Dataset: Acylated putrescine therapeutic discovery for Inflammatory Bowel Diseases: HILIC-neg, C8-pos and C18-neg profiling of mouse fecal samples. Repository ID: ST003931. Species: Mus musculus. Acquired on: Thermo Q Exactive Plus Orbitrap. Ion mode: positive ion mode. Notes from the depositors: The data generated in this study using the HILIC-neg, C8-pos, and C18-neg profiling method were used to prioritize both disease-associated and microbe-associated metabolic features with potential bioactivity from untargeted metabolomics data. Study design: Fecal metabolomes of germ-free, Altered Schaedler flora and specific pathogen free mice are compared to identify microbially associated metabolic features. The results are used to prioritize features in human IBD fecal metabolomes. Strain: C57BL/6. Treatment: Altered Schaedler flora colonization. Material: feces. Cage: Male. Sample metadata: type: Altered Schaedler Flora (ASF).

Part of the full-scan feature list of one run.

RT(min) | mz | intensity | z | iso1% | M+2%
7.97 | 696.856 | 1.9e6 | 1 | 14 | -
7.99 | 681.846 | 2.6e6 | 3 | 118 | -
7.99 | 641.511 | 2.7e6 | 1 | 39 | 9
8.01 | 557.534 | 1.8e6 | - | - | -
8.02 | 556.531 | 4.6e6 | - | - | -
8.02 | 578.513 | 4.0e6 | 1 | 39 | 6
8.02 | 688.492 | 3.9e6 | 1 | 41 | 10
8.02 | 780.554 | 2.6e6 | 1 | 52 | 13
8.03 | 685.625 | 4.1e6 | 1 | 52 | 13
8.03 | 730.543 | 1.6e6 | 3 | 105 | -
8.06 | 236.072 | 1.0e7 | - | - | -
8.07 | 716.203 | 1.8e6 | 1 | 13 | -
8.09 | 716.538 | 1.7e6 | 1 | 10 | -
8.10 | 444.420 | 1.5e6 | 1 | 34 | -
8.11 | 693.555 | 1.4e7 | 1 | 40 | 10
8.12 | 427.394 | 1.6e6 | 1 | 31 | -
8.12 | 409.383 | 1.5e6 | 1 | 34 | -
8.12 | 963.602 | 1.6e6 | 1 | 61 | 20
8.12 | 958.647 | 1.5e6 | 1 | 55 | 21
8.12 | 701.193 | 2.6e6 | 3 | 117 | -
8.14 | 664.492 | 2.5e6 | 1 | 37 | 9
8.16 | 596.598 | 1.0e7 | 1 | 43 | 9
8.16 | 554.479 | 1.7e6 | 1 | 40 | 8
8.17 | 852.561 | 1.9e6 | 1 | 50 | 15
8.18 | 575.504 | 1.7e6 | - | - | -
8.20 | 735.550 | 1.6e6 | 3 | 74 | -
8.22 | 592.528 | 5.0e6 | 1 | 37 | 8
8.22 | 570.546 | 4.4e6 | 1 | 38 | 8
8.22 | 714.508 | 3.0e6 | 1 | 42 | 10
8.22 | 756.555 | 1.7e6 | 1 | 45 | -
8.24 | 703.576 | 9.1e6 | 1 | 42 | 10
8.24 | 721.209 | 1.9e6 | 1 | 7 | -
8.25 | 720.541 | 2.2e6 | 1 | 39 | -
8.26 | 720.875 | 2.6e6 | - | - | -
8.28 | 702.508 | 4.6e6 | 1 | 43 | 11
8.28 | 550.629 | 4.1e6 | 1 | 42 | 9
8.30 | 939.602 | 2.0e6 | 1 | 51 | 18
8.34 | 782.570 | 2.9e7 | 1 | 48 | 14
8.34 | 804.552 | 2.3e6 | 1 | 49 | 17
8.35 | 740.222 | 2.4e6 | 1 | 16 | -
8.38 | 560.502 | 5.7e6 | 1 | 37 | 5
8.38 | 538.520 | 4.1e6 | 1 | 35 | 7
8.38 | 520.509 | 1.6e6 | 1 | 38 | 8
8.39 | 740.554 | 2.1e6 | 1 | 29 | 8
8.39 | 739.888 | 1.9e6 | 1 | 48 | -
8.39 | 678.507 | 3.1e6 | 1 | 41 | -
8.42 | 705.591 | 2.2e6 | 1 | 42 | 12
8.42 | 801.549 | 1.7e6 | 1 | 47 | 16
8.45 | 490.426 | 1.9e8 | 1 | 34 | 6
8.45 | 473.399 | 5.3e7 | 1 | 34 | 6
8.45 | 504.441 | 2.4e7 | 1 | 36 | 7
8.45 | 495.381 | 1.1e7 | 1 | 33 | 6
8.45 | 531.453 | 6.3e6 | 1 | 34 | 8
8.45 | 962.818 | 2.8e6 | 1 | 68 | 28
8.46 | 511.355 | 2.4e6 | 1 | 37 | -
8.46 | 759.904 | 1.5e6 | - | - | -
8.46 | 759.235 | 1.7e6 | - | - | -
8.52 | 758.570 | 4.6e7 | 1 | 51 | 12
8.52 | 716.523 | 2.0e7 | 1 | 42 | -
8.52 | 780.552 | 5.7e6 | 1 | 46 | -
8.52 | 738.505 | 1.8e6 | 1 | 44 | 13
8.53 | 718.529 | 2.1e6 | 1 | 18 | -
8.53 | 562.518 | 1.9e6 | 1 | 34 | -
8.53 | 782.570 | 5.1e6 | 1 | 50 | -
8.53 | 540.536 | 2.1e6 | 1 | 35 | 7
8.57 | 632.525 | 1.2e7 | - | - | -
8.57 | 646.541 | 1.7e6 | - | - | -
8.57 | 637.481 | 1.6e7 | 1 | 43 | 9
8.57 | 653.455 | 1.7e6 | 1 | 41 | 12
8.58 | 633.529 | 5.1e6 | 1 | 23 | 5
8.59 | 624.630 | 7.1e6 | 1 | 44 | 10
8.66 | 784.586 | 2.9e7 | 1 | 49 | 13
8.66 | 806.568 | 2.3e6 | 1 | 46 | -
8.66 | 561.488 | 1.4e6 | 1 | 38 | 8
8.69 | 734.570 | 6.0e6 | 1 | 45 | 12
8.70 | 812.626 | 1.4e6 | 1 | 47 | 15
8.73 | 383.368 | 1.5e6 | 1 | 28 | -
8.75 | 613.481 | 4.2e6 | 1 | 42 | 10
8.75 | 608.526 | 2.5e6 | 1 | 42 | 9
8.77 | 583.452 | 1.5e6 | 1 | 49 | -
8.78 | 792.591 | 1.4e7 | 1 | 51 | 14
8.82 | 782.567 | 2.4e6 | 1 | 46 | -
8.82 | 718.539 | 1.6e6 | 1 | 39 | -
8.83 | 760.586 | 2.3e7 | 1 | 46 | 12
8.83 | 766.575 | 1.7e6 | 1 | 47 | -
8.86 | 634.541 | 9.4e7 | 1 | 44 | 10
8.86 | 639.496 | 5.6e7 | 1 | 42 | 10
8.86 | 648.556 | 1.1e7 | 1 | 47 | 11
8.86 | 655.470 | 4.3e6 | 1 | 40 | 12
8.86 | 617.514 | 3.2e6 | 1 | 47 | 9
8.86 | 337.273 | 2.3e6 | 1 | 20 | -
8.90 | 818.607 | 1.9e6 | 1 | 54 | 17
8.90 | 579.441 | 3.3e6 | 1 | 44 | 10
8.90 | 864.654 | 1.7e6 | 1 | 56 | 15
8.90 | 794.612 | 1.4e6 | 1 | 55 | -
8.94 | 610.185 | 3.5e6 | 1 | 58 | 37
8.94 | 397.383 | 2.4e6 | 1 | 31 | -
8.94 | 601.423 | 1.4e6 | - | - | -
8.96 | 540.536 | 3.0e6 | 1 | 36 | 8
8.97 | 786.601 | 2.2e7 | 1 | 48 | 14
8.97 | 808.583 | 2.1e6 | 1 | 50 | -
8.97 | 523.509 | 1.4e6 | 1 | 39 | 7
8.97 | 360.324 | 2.5e6 | 1 | 26 | 4
8.97 | 744.554 | 1.4e6 | 1 | 46 | 13
9.01 | 810.601 | 2.3e6 | 1 | 47 | -
9.03 | 624.556 | 4.9e6 | 1 | 41 | 10
9.03 | 313.274 | 1.8e6 | 1 | 24 | -
9.03 | 575.503 | 1.5e6 | 1 | 44 | 10
9.04 | 615.496 | 3.6e7 | 1 | 40 | 9
9.04 | 610.541 | 3.4e7 | 1 | 40 | 9
9.04 | 631.470 | 2.9e6 | 1 | 43 | 12
9.06 | 490.462 | 2.1e6 | 1 | 35 | 7
9.11 | 593.457 | 7.0e6 | 1 | 43 | 9
9.11 | 615.440 | 3.0e6 | 1 | 43 | 10
9.11 | 702.544 | 1.7e6 | 1 | 43 | 11
9.12 | 562.520 | 2.4e6 | 1 | 40 | 8
9.12 | 553.460 | 1.7e6 | 1 | 42 | 8
9.12 | 548.504 | 1.2e7 | 1 | 39 | 7
9.12 | 840.654 | 4.4e6 | 1 | 53 | 15
9.13 | 763.570 | 2.0e6 | 1 | 50 | 14
9.14 | 818.672 | 4.6e6 | 1 | 51 | 16
9.15 | 650.572 | 5.6e6 | 1 | 48 | 11
9.16 | 636.557 | 5.4e7 | 1 | 45 | 9
9.16 | 641.512 | 3.4e7 | 1 | 43 | 10
9.16 | 657.486 | 2.8e6 | 1 | 41 | 11
9.16 | 551.504 | 1.9e6 | 1 | 42 | 10
9.16 | 601.519 | 1.8e6 | 1 | 37 | 10
9.17 | 695.500 | 5.2e6 | 1 | 26 | -
9.17 | 663.454 | 5.9e7 | 1 | 45 | 11
9.17 | 680.481 | 2.7e7 | 1 | 46 | 11
9.17 | 721.507 | 4.5e6 | 1 | 49 | 14
9.18 | 694.496 | 1.1e7 | - | - | -
9.18 | 685.436 | 5.3e6 | 1 | 49 | 13
9.19 | 844.688 | 4.5e6 | 1 | 53 | 18
9.19 | 586.541 | 3.0e6 | 1 | 40 | 9
9.20 | 866.670 | 3.9e6 | 1 | 50 | 16
9.20 | 591.497 | 2.5e6 | 1 | 43 | -
9.25 | 788.617 | 3.3e6 | 1 | 53 | -
9.25 | 824.660 | 2.2e6 | 1 | 56 | 17
9.32 | 617.512 | 1.2e7 | 1 | 41 | 9
9.33 | 612.557 | 1.3e7 | 1 | 41 | 9
9.34 | 832.688 | 3.7e6 | 1 | 51 | -
9.34 | 626.572 | 2.3e6 | - | - | -
9.35 | 854.670 | 3.9e6 | 1 | 51 | -
9.39 | 568.567 | 1.6e6 | 1 | 38 | 10
9.45 | 643.527 | 1.7e7 | 1 | 43 | 10
9.45 | 638.572 | 1.5e7 | 1 | 43 | 11
9.45 | 652.587 | 2.1e6 | 1 | 43 | -
9.45 | 659.501 | 1.7e6 | - | - | -
9.52 | 684.203 | 3.1e6 | 1 | 64 | 46
9.54 | 868.685 | 6.8e6 | 1 | 53 | 17
9.55 | 846.703 | 5.2e6 | 1 | 54 | 15
9.56 | 679.431 | 4.5e6 | 1 | 45 | 11
9.56 | 669.543 | 1.8e6 | 1 | 44 | 10
9.56 | 664.588 | 1.4e6 | 1 | 45 | 11
9.59 | 579.535 | 2.2e6 | 1 | 41 | 8
9.61 | 619.528 | 5.8e6 | 1 | 42 | 10
9.61 | 614.572 | 3.7e6 | 1 | 42 | 9
9.72 | 706.632 | 2.2e6 | 1 | 51 | -
9.72 | 684.650 | 2.1e6 | 1 | 48 | 12
9.74 | 640.588 | 1.6e6 | 1 | 45 | -
9.75 | 645.543 | 2.4e6 | 1 | 46 | 10
9.78 | 626.591 | 2.5e6 | 1 | 45 | 10
9.86 | 570.525 | 1.6e6 | 1 | 40 | -
9.89 | 668.655 | 2.4e6 | 1 | 49 | 12
9.89 | 690.637 | 2.3e6 | 1 | 47 | 11
9.97 | 647.459 | 1.6e7 | 1 | 46 | 12
10.01 | 647.559 | 2.5e6 | 1 | 43 | 10
10.01 | 642.603 | 1.6e6 | 1 | 49 | 12
10.05 | 631.564 | 5.9e6 | 1 | 43 | 10
10.05 | 609.582 | 3.3e6 | 1 | 44 | 10
10.09 | 758.222 | 2.2e6 | 1 | 66 | 54
10.21 | 837.658 | 3.2e6 | 1 | 55 | 17
10.22 | 832.703 | 2.1e6 | 1 | 54 | 16
10.22 | 567.456 | 1.4e6 | 1 | 44 | -
10.29 | 650.645 | 4.9e6 | 1 | 47 | 18
10.30 | 672.627 | 1.9e6 | 1 | 46 | -
10.33 | 648.608 | 5.3e6 | 1 | 50 | 13
10.33 | 653.563 | 3.3e6 | 1 | 52 | 14
10.33 | 744.593 | 1.7e6 | 1 | 57 | 17
10.33 | 920.732 | 1.5e6 | 1 | 61 | 18
10.37 | 611.598 | 1.5e6 | 1 | 51 | 10
10.37 | 633.580 | 2.3e6 | 1 | 42 | 10
10.44 | 659.595 | 7.3e6 | 1 | 45 | 11
10.44 | 893.721 | 1.5e6 | 1 | 62 | 19
10.45 | 654.640 | 2.2e6 | 1 | 46 | 12
10.45 | 637.614 | 5.0e6 | 1 | 46 | 12
10.46 | 545.509 | 2.0e6 | 1 | 42 | -
10.46 | 888.766 | 1.4e6 | 1 | 61 | 20
10.47 | 562.535 | 7.5e6 | 1 | 43 | 9
10.48 | 814.672 | 5.5e6 | 1 | 59 | 17
10.48 | 819.627 | 4.5e6 | 1 | 60 | 19
10.52 | 936.755 | 1.5e6 | - | - | -
10.53 | 934.748 | 7.9e6 | 1 | 59 | -
10.70 | 948.764 | 7.9e6 | 1 | 58 | 19
10.76 | 661.611 | 3.2e6 | 1 | 45 | 10
10.76 | 639.629 | 2.4e6 | 1 | 47 | 12
10.77 | 812.656 | 3.6e6 | 1 | 60 | 19
10.77 | 817.611 | 3.1e6 | 1 | 58 | 18
10.84 | 687.627 | 4.4e6 | 1 | 48 | 12
